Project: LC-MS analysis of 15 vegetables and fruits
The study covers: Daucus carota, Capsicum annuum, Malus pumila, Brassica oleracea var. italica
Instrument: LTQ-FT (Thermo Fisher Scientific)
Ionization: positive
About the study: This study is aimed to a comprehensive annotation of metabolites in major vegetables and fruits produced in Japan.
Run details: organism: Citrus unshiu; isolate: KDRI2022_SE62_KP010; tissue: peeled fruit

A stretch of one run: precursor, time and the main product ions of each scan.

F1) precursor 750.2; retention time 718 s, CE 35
**over 60%** 603.9, 651.9
**25 to 60%** 485.0, 617.2, 660.2
**5 to 25%** 216.4, 435.2, 456.3, 519.8, 531.3, 554.3, 569.2, 595.5, 603.2, 604.6, 661.1, 731.9
**up to 5%** 458.9

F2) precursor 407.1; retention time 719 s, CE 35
**over 60%** 147.0
**5 to 25%** 130.0, 156.1, 174.9, 223.1, 242.5, 250.0, 252.5, 274.2, 277.5, 278.2, 301.8, 303.9, 305.2, 307.1, 316.9, 318.2, 322.4, 352.6, 371.2, 375.3, 388.3, 389.3, 390.3
**up to 5%** 157.9, 176.1, 217.0, 259.2, 266.9, 287.1, 299.2, 309.9, 345.2, 347.3, 362.4, 379.0

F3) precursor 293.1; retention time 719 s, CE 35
**over 60%** 131.9, 233.0, 276.2
**25 to 60%** 146.9, 258.1
**5 to 25%** 148.0, 161.9, 165.8, 168.1, 172.9, 174.1, 196.8, 201.0, 217.1, 219.0, 223.8, 232.2, 240.1, 246.3, 248.1, 250.1, 261.7, 264.1, 266.6, 285.5
**up to 5%** 144.0, 145.0, 178.6, 189.1, 204.7, 217.9, 220.1, 231.3, 249.2, 252.1, 253.0

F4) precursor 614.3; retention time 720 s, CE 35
**over 60%** 296.0, 515.9
**25 to 60%** 307.3, 468.2, 596.1, 597.2
**5 to 25%** 207.0, 214.0, 258.4, 302.3, 320.0, 343.4, 380.4, 394.8, 434.8, 456.7, 477.5, 481.3, 482.2, 495.1, 510.9, 514.2, 516.7, 525.5, 552.0, 553.8
**up to 5%** 279.2, 360.9, 469.0

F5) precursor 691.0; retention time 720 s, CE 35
**over 60%** 592.7
**25 to 60%** 460.7, 496.3, 514.4, 528.2, 543.9, 575.2, 617.3
**5 to 25%** 317.2, 348.6, 396.0, 397.0, 430.2, 433.4, 439.4, 444.4, 446.7, 511.0, 515.2, 544.9, 553.2, 554.1, 593.4, 600.3, 601.3, 632.3, 659.3
**up to 5%** 321.3, 395.1, 429.5, 529.4

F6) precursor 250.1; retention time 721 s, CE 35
**over 60%** 232.1
**25 to 60%** 136.0
**5 to 25%** 87.9, 96.8, 106.1, 129.9, 142.1, 170.0, 172.0, 184.0, 202.0, 204.0, 204.9, 232.9
**up to 5%** 118.0, 126.0, 137.1, 137.8, 154.0, 175.0, 177.4, 178.2, 186.1, 192.1, 208.0, 214.1, 222.0, 241.2

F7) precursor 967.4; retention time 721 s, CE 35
**over 60%** 611.3, 645.3, 821.7
**25 to 60%** 479.5, 839.1
**5 to 25%** 563.7

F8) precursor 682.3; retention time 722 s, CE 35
**over 60%** 255.0
**25 to 60%** 416.9, 584.0
**5 to 25%** 324.6, 325.2, 487.0, 519.1, 536.2, 544.4, 546.3, 549.2, 579.0, 638.6
**up to 5%** 307.1, 381.4, 428.4, 436.9, 480.9, 500.9, 502.4, 520.1, 535.4, 543.8, 619.8, 664.3

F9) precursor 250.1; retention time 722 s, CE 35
**over 60%** 232.1
**25 to 60%** 135.9
**5 to 25%** 96.9, 105.9, 147.0, 172.0, 202.1, 204.1, 213.2, 214.1, 233.1
**up to 5%** 129.9, 137.1, 154.1, 156.1, 162.0, 184.1, 220.2, 222.0

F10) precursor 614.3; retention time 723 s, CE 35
**over 60%** 296.1, 515.8
**25 to 60%** 468.2, 510.9
**5 to 25%** 208.1, 235.2, 258.1, 301.5, 306.4, 369.6, 371.5, 382.3, 397.4, 399.0, 415.0, 440.1, 451.9, 459.0, 475.3, 481.3, 486.1, 486.9, 577.8, 596.2, 597.2
**up to 5%** 293.8, 313.0, 340.0, 359.6, 379.3, 394.2, 438.9, 494.9, 514.0, 516.5, 534.9

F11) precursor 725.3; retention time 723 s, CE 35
**over 60%** 578.9, 626.7
**25 to 60%** 596.3, 621.6, 665.3
**5 to 25%** 221.3, 283.4, 295.9, 338.8, 363.2, 383.0, 454.8, 467.5, 496.2, 519.9, 550.4, 562.1, 563.2, 605.3, 622.4, 627.4, 628.6, 635.1, 682.2, 708.1
**up to 5%** 371.3, 395.0

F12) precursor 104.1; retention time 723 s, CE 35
**over 60%** 86.8
**25 to 60%** 85.9

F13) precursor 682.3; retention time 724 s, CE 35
**over 60%** 254.9, 416.9
**5 to 25%** 237.3, 324.8, 486.8, 521.2, 546.4, 579.2
**up to 5%** 235.7, 340.2, 382.3, 487.4, 501.0, 545.3, 583.8

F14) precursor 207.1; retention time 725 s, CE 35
**over 60%** 104.0
**25 to 60%** 189.0
**5 to 25%** 150.9
**up to 5%** 133.0, 145.1, 161.0

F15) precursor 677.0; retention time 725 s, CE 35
**over 60%** 579.0
**25 to 60%** 616.3, 617.3
**5 to 25%** 383.1, 395.1, 417.0, 480.7, 488.8, 497.3, 498.2, 530.8, 539.4, 541.2, 544.3, 562.2, 572.9, 574.0, 586.3, 587.1, 658.5, 659.2, 660.5
**up to 5%** 364.1, 378.0, 411.2, 446.6, 515.2, 544.9, 622.1, 641.3

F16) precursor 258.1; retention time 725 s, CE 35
**over 60%** 103.9

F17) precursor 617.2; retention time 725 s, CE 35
**over 60%** 455.2, 518.9
**25 to 60%** 433.4, 543.0
**5 to 25%** 232.8, 293.0, 297.3, 298.2, 309.3, 316.2, 323.2, 324.4, 372.3, 386.2, 401.2, 416.4, 470.1, 471.2, 483.4, 488.4, 489.0, 497.0, 514.1, 527.4, 559.1, 580.5, 598.5, 599.4
**up to 5%** 245.1, 257.0, 360.6, 374.3, 446.7, 466.0, 485.0, 512.5

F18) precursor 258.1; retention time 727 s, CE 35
**over 60%** 103.9

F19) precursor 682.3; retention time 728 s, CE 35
**over 60%** 255.0
**25 to 60%** 416.5, 417.1, 583.9
**5 to 25%** 254.3, 258.3, 324.9, 487.0, 543.2, 545.3, 546.1, 579.0
**up to 5%** 211.1, 214.1, 288.7, 295.9, 324.2, 381.0, 401.0, 409.4, 439.0, 506.6, 535.2, 544.3, 632.4, 664.3

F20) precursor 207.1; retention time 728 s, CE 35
**over 60%** 189.1
**25 to 60%** 104.1
**5 to 25%** 132.9, 145.0, 147.1, 148.0, 151.0, 161.0, 170.9, 179.0, 190.0
**up to 5%** 88.8, 100.9, 118.0, 119.9, 122.9, 136.9, 138.0, 139.1, 164.9, 177.0, 187.9, 191.0, 207.1

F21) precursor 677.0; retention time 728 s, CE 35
**over 60%** 578.8
**25 to 60%** 515.0, 579.5, 616.3, 617.2, 658.3
**5 to 25%** 273.0, 334.9, 394.9, 429.4, 433.7, 445.7, 455.6, 496.4, 497.1, 524.6, 527.0, 528.4, 530.8, 541.1, 543.0, 572.9, 573.6, 574.3, 577.2, 578.2, 601.5, 622.4, 632.5, 640.2, 659.1, 659.8
**up to 5%** 379.4, 438.8, 453.8, 483.2

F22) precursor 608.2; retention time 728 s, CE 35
**over 60%** 324.9
**25 to 60%** 288.7, 509.9
**5 to 25%** 252.1, 258.0, 287.7, 290.1, 306.7, 320.7, 321.3, 323.5, 373.3, 421.1, 428.1, 444.1, 445.8, 486.7, 518.9, 590.5
**up to 5%** 175.0, 252.9, 266.2, 276.0, 338.9, 363.1, 392.3, 451.0, 468.6, 474.1, 488.5, 535.7, 589.5

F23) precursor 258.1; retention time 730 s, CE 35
**over 60%** 103.9

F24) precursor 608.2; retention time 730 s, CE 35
**over 60%** 288.9, 324.9
**25 to 60%** 391.2, 445.0, 446.0, 509.9
**5 to 25%** 181.0, 217.1, 239.1, 245.1, 248.0, 253.1, 258.2, 265.1, 270.9, 290.4, 292.9, 295.0, 306.8, 338.7, 356.9, 409.4, 420.5, 428.3, 434.5, 452.8, 461.2, 486.8, 491.9, 504.8, 518.8, 589.5, 590.3
**up to 5%** 223.2, 247.3, 342.9

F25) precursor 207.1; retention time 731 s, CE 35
**over 60%** 189.0
**25 to 60%** 161.0, 179.0
**5 to 25%** 118.2, 124.9, 137.0, 147.2, 148.0, 151.0, 162.1, 164.9, 171.2, 190.1, 190.9
**up to 5%** 83.8, 88.9, 94.8, 96.9, 101.9, 104.2, 108.9, 114.9, 132.9, 138.0, 144.2, 156.6, 163.1, 164.2, 172.1, 177.5, 184.1, 192.2

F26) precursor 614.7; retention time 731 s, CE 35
**over 60%** 296.1
**5 to 25%** 258.2, 307.4, 516.0
**up to 5%** 236.9, 483.1, 596.2

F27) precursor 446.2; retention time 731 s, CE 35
**over 60%** 243.2, 284.2, 428.3
**25 to 60%** 348.0, 427.3, 429.0
**5 to 25%** 140.9, 146.9, 155.7, 169.3, 201.3, 209.1, 211.2, 226.1, 244.1, 266.0, 300.0, 311.3, 314.2, 320.3, 320.9, 324.9, 342.7, 348.6, 353.9, 365.6, 385.7, 404.1, 409.9, 416.3
**up to 5%** 324.1, 375.5, 411.6

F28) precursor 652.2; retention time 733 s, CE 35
**over 60%** 288.8, 325.0
**25 to 60%** 472.2, 486.9
**5 to 25%** 258.9, 271.0, 296.1, 306.9, 324.4, 342.8, 433.1, 468.6, 504.5, 505.1, 553.9, 634.4
**up to 5%** 241.0, 252.9, 310.1, 339.2, 394.9, 450.6, 451.3, 456.6, 470.9, 486.2, 490.1

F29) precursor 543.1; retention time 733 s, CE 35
**over 60%** 363.1, 381.2
**5 to 25%** 445.0

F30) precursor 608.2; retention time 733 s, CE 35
**over 60%** 486.7, 510.0, 590.2
**25 to 60%** 289.0, 321.0, 324.8, 339.0, 428.3, 446.2
**5 to 25%** 181.1, 229.1, 240.0, 245.4, 252.1, 258.1, 284.3, 303.1, 306.3, 318.4, 332.0, 355.5, 377.9, 391.2, 397.2, 436.9, 456.3, 476.0, 487.8, 502.0, 518.1, 518.8, 541.4, 547.9, 571.3, 573.2, 589.0
